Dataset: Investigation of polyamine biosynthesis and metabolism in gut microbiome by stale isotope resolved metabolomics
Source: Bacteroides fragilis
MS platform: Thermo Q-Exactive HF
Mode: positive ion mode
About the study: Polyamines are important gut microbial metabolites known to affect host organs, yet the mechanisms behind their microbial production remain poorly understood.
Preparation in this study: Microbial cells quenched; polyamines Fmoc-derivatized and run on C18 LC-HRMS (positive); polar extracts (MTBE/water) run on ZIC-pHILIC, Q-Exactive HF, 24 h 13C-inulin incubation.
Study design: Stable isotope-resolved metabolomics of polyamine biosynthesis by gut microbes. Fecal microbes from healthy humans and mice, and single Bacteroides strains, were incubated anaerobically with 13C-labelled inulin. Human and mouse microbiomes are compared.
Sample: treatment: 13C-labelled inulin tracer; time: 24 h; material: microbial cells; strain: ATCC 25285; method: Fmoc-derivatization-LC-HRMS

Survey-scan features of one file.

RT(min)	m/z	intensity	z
9.45	626.2165	8.8e5	-
9.46	738.2853	2.4e6	2
9.46	728.2819	2.4e6	1
9.46	772.7901	1.7e6	-
9.46	120.6802	1.5e6	-
9.46	179.7815	1.4e6	-
9.46	199.5569	1.2e6	-
9.46	549.2080	1.2e6	-
9.46	394.1086	9.1e5	-
9.47	304.8717	4.5e6	-
9.47	146.9804	3.5e6	-
9.47	447.1914	1.8e6	-
9.47	292.1332	1.5e6	-
9.47	111.0205	1.4e6	-
9.47	261.1387	1.3e6	-
9.48	558.7089	2.4e6	-
9.48	159.0289	2.2e6	-
9.48	377.1859	1.8e6	-
9.48	121.0743	1.7e6	-
9.48	376.0579	1.5e6	-
9.48	491.0763	1.4e6	-
9.48	493.1285	1.4e6	-
9.48	444.1117	1.3e6	-
9.48	508.1922	1.1e6	-
9.48	129.0917	9.6e5	-
9.48	182.9852	9.3e5	-
9.49	296.2221	6.0e6	1
9.49	305.1284	5.7e6	1
9.49	121.0601	4.2e6	-
9.49	337.1070	2.3e6	-
9.49	489.1792	2.1e6	-
9.49	130.1591	2.0e6	-
9.49	195.0078	1.8e6	-
9.49	400.1128	1.6e6	-
9.49	81.5213	9.8e5	-
9.49	209.0595	9.5e5	-
9.50	273.0758	1.3e6	-
9.50	300.2898	1.2e6	-
9.50	143.9969	1.2e6	-
9.50	387.1189	1.1e6	-
